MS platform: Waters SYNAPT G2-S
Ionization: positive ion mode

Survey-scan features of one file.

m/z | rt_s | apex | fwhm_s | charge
227.126 | 602 | 4.1e2 | 100 | -
295.151 | 602 | 3.6e2 | 67 | -
147.092 | 602 | 3.4e2 | 28 | -
291.156 | 602 | 2.9e2 | 79 | -
323.147 | 602 | 2.3e2 | 28 | -
316.177 | 602 | 2.0e2 | 23 | -
269.211 | 602 | 1.9e2 | 36 | -
401.215 | 602 | 1.9e2 | 52 | -
389.251 | 602 | 1.8e2 | 47 | -
207.110 | 607 | 8.1e2 | 243 | -
446.887 | 607 | 6.8e2 | 139 | -
133.076 | 607 | 4.2e2 | 171 | -
305.158 | 607 | 3.9e2 | 87 | -
349.183 | 607 | 3.8e2 | 59 | -
313.162 | 607 | 3.6e2 | 191 | -
164.144 | 607 | 3.3e2 | 103 | -
337.237 | 607 | 3.0e2 | 31 | -
310.912 | 607 | 2.9e2 | 41 | -
326.379 | 607 | 2.5e2 | 44 | -
262.133 | 607 | 2.5e2 | 59 | -
203.130 | 607 | 2.1e2 | 36 | -
363.251 | 610 | 4.7e2 | 16 | -
231.084 | 610 | 3.3e2 | 31 | -
293.210 | 610 | 2.4e2 | 47 | -
192.112 | 610 | 2.4e2 | 56 | -
251.123 | 610 | 2.3e2 | 23 | -
263.198 | 610 | 2.1e2 | 55 | -
495.338 | 615 | 1.7e3 | 21 | -
515.388 | 615 | 5.7e2 | 23 | -
277.105 | 615 | 3.3e2 | 103 | -
284.295 | 615 | 3.2e2 | 24 | -
166.134 | 615 | 3.0e2 | 139 | -
134.097 | 615 | 2.9e2 | 98 | -
332.212 | 615 | 2.2e2 | 35 | -
473.308 | 615 | 1.9e2 | 31 | -
179.064 | 619 | 1.2e3 | 117 | -
111.092 | 619 | 8.7e2 | 214 | -
566.887 | 619 | 6.9e2 | 84 | -
373.217 | 619 | 5.7e2 | 31 | -
361.148 | 619 | 4.2e2 | 139 | -
287.146 | 619 | 3.8e2 | 92 | -
167.118 | 619 | 3.4e2 | 139 | -
178.160 | 619 | 3.1e2 | 28 | -
311.253 | 623 | 6.7e2 | 28 | -
175.133 | 623 | 4.6e2 | 60 | -
359.205 | 623 | 2.5e2 | 64 | -
190.133 | 623 | 2.1e2 | 51 | -
259.167 | 623 | 1.4e2 | 24 | -
213.110 | 627 | 1.3e3 | 214 | -
136.112 | 627 | 7.2e2 | 127 | -
106.951 | 627 | 5.9e2 | 139 | -
187.094 | 627 | 5.8e2 | 255 | -
126.078 | 627 | 2.7e2 | 147 | -
227.955 | 627 | 2.5e2 | 95 | -
447.903 | 627 | 2.4e2 | 28 | -
126.066 | 627 | 2.3e2 | 130 | -
705.511 | 627 | 1.4e2 | 20 | -
430.913 | 630 | 1.6e3 | 136 | -
524.360 | 630 | 1.4e3 | 15 | -
285.131 | 630 | 5.6e2 | 173 | -
270.978 | 630 | 4.5e2 | 142 | -
120.081 | 630 | 2.6e2 | 214 | -
158.030 | 630 | 2.5e2 | 23 | -
152.082 | 630 | 2.5e2 | 64 | -
284.332 | 630 | 2.3e2 | 119 | -
280.098 | 630 | 1.8e2 | 28 | -
191.103 | 630 | 1.7e2 | 39 | -
166.120 | 630 | 1.3e2 | 24 | -
420.884 | 635 | 6.7e2 | 95 | -
220.112 | 635 | 3.6e2 | 39 | -
257.101 | 635 | 3.5e2 | 39 | -
153.102 | 635 | 2.8e2 | 163 | -
692.832 | 635 | 2.5e2 | 103 | -
181.109 | 635 | 2.2e2 | 43 | -
441.354 | 638 | 1.6e3 | 16 | -
498.902 | 638 | 6.0e2 | 96 | -
702.856 | 638 | 3.4e2 | 31 | -
436.859 | 638 | 3.3e2 | 31 | -
165.048 | 638 | 1.9e2 | 47 | -
553.381 | 643 | 2.0e3 | 13 | 2
213.146 | 643 | 1.1e3 | 20 | -
271.151 | 643 | 9.2e2 | 242 | -
273.094 | 643 | 7.3e2 | 36 | -
251.126 | 643 | 5.3e2 | 62 | -
317.136 | 643 | 5.3e2 | 23 | -
193.132 | 643 | 4.3e2 | 111 | -
241.178 | 643 | 3.8e2 | 52 | -
263.162 | 643 | 3.1e2 | 23 | -
192.139 | 643 | 2.6e2 | 106 | -
219.108 | 643 | 2.6e2 | 28 | -
183.094 | 643 | 2.5e2 | 28 | -
201.114 | 643 | 2.4e2 | 39 | -
457.270 | 643 | 2.4e2 | 20 | -
283.225 | 643 | 2.3e2 | 44 | -
206.129 | 643 | 2.3e2 | 21 | -
102.128 | 643 | 1.4e2 | 36 | -
185.115 | 646 | 1.1e3 | 16 | -
239.089 | 646 | 7.3e2 | 20 | -
229.105 | 646 | 5.2e2 | 95 | -
255.121 | 646 | 4.4e2 | 144 | -
136.022 | 646 | 4.0e2 | 127 | -
429.320 | 646 | 3.5e2 | 43 | -
164.106 | 646 | 3.3e2 | 51 | -
299.110 | 646 | 3.2e2 | 150 | -
514.873 | 646 | 2.7e2 | 88 | -
335.220 | 646 | 2.7e2 | 20 | -
225.111 | 646 | 2.4e2 | 39 | -
279.159 | 646 | 2.1e2 | 23 | -
123.100 | 646 | 2.0e2 | 20 | -
309.165 | 646 | 1.7e2 | 24 | -
207.123 | 646 | 1.7e2 | 16 | -
245.100 | 651 | 9.7e2 | 237 | -
138.103 | 651 | 9.4e2 | 242 | -
273.130 | 651 | 2.7e2 | 72 | -
172.112 | 651 | 2.6e2 | 119 | -
702.864 | 654 | 3.7e2 | 83 | -
610.187 | 654 | 3.5e2 | 16 | -
354.280 | 654 | 2.3e2 | 36 | -
172.153 | 654 | 2.2e2 | 68 | -
100.076 | 654 | 1.8e2 | 47 | -
175.131 | 658 | 4.0e2 | 63 | -
287.149 | 658 | 3.4e2 | 47 | -
327.180 | 658 | 2.7e2 | 55 | -
231.085 | 658 | 2.4e2 | 31 | -
155.118 | 658 | 2.1e2 | 43 | -
582.903 | 662 | 8.1e2 | 16 | -
634.877 | 662 | 3.4e2 | 72 | -
207.098 | 662 | 2.7e2 | 32 | -
295.152 | 662 | 2.6e2 | 47 | -
204.124 | 662 | 2.2e2 | 72 | -
265.142 | 662 | 2.2e2 | 95 | -
223.094 | 662 | 1.6e2 | 24 | -
663.462 | 666 | 4.9e2 | 36 | -
431.914 | 666 | 1.7e2 | 52 | -
252.197 | 666 | 1.5e2 | 52 | -
305.210 | 666 | 1.3e2 | 23 | -
457.271 | 671 | 9.5e2 | 20 | -
185.115 | 671 | 7.6e2 | 20 | -
267.157 | 671 | 3.3e2 | 28 | -
139.123 | 671 | 3.3e2 | 119 | -
190.098 | 671 | 3.1e2 | 86 | -
338.109 | 671 | 2.7e2 | 51 | -
307.152 | 671 | 2.5e2 | 75 | -
367.150 | 671 | 2.4e2 | 31 | -
116.052 | 671 | 2.0e2 | 39 | -
316.182 | 671 | 1.9e2 | 16 | -
301.142 | 674 | 1.1e3 | 24 | -
297.242 | 674 | 5.4e2 | 47 | -
157.085 | 674 | 4.9e2 | 32 | -
259.116 | 674 | 4.0e2 | 63 | -
309.207 | 674 | 2.4e2 | 68 | -
244.122 | 674 | 2.0e2 | 78 | -
332.216 | 674 | 1.8e2 | 32 | -
841.762 | 674 | 1.8e2 | 28 | -
640.815 | 674 | 1.8e2 | 20 | -
351.255 | 674 | 1.5e2 | 24 | -
611.422 | 679 | 1.3e3 | 23 | -
174.128 | 679 | 9.5e2 | 175 | -
294.939 | 679 | 5.2e2 | 78 | -
335.219 | 679 | 3.3e2 | 28 | -
312.258 | 679 | 3.2e2 | 15 | -
311.146 | 679 | 2.5e2 | 55 | -
309.166 | 679 | 2.0e2 | 32 | -
301.202 | 679 | 1.5e2 | 28 | -
608.946 | 682 | 7.7e2 | 24 | -
164.120 | 682 | 3.9e2 | 55 | -
703.547 | 682 | 3.1e2 | 44 | -
137.072 | 682 | 2.9e2 | 103 | -
692.837 | 682 | 2.8e2 | 32 | -
488.871 | 682 | 2.7e2 | 36 | -
126.086 | 682 | 2.0e2 | 28 | -
299.182 | 682 | 1.5e2 | 39 | -
206.154 | 682 | 1.4e2 | 51 | -
158.097 | 685 | 8.7e2 | 222 | -
166.084 | 685 | 7.3e2 | 44 | -
425.136 | 685 | 5.1e2 | 34 | -
151.124 | 685 | 4.2e2 | 103 | -
758.222 | 685 | 3.7e2 | 31 | -
156.080 | 685 | 3.2e2 | 122 | -
163.124 | 685 | 2.6e2 | 139 | -
214.254 | 685 | 2.2e2 | 44 | -
204.113 | 685 | 1.7e2 | 36 | -
675.515 | 685 | 1.6e2 | 28 | -
412.852 | 685 | 1.5e2 | 28 | -
165.048 | 685 | 1.5e2 | 28 | -
357.148 | 690 | 1.7e3 | 32 | 1
231.145 | 690 | 3.4e2 | 62 | -
373.120 | 690 | 2.8e2 | 28 | -
100.076 | 690 | 2.0e2 | 16 | -
780.149 | 694 | 3.6e2 | 24 | -
779.148 | 694 | 3.2e2 | 28 | -
337.235 | 694 | 2.3e2 | 72 | -
360.361 | 694 | 1.3e2 | 39 | -
640.945 | 698 | 8.8e2 | 20 | -
136.112 | 698 | 8.1e2 | 55 | -
317.121 | 698 | 5.8e2 | 253 | -
287.145 | 698 | 4.0e2 | 16 | -
289.125 | 698 | 3.5e2 | 36 | -
217.082 | 698 | 1.8e2 | 31 | -
399.249 | 698 | 1.8e2 | 55 | -
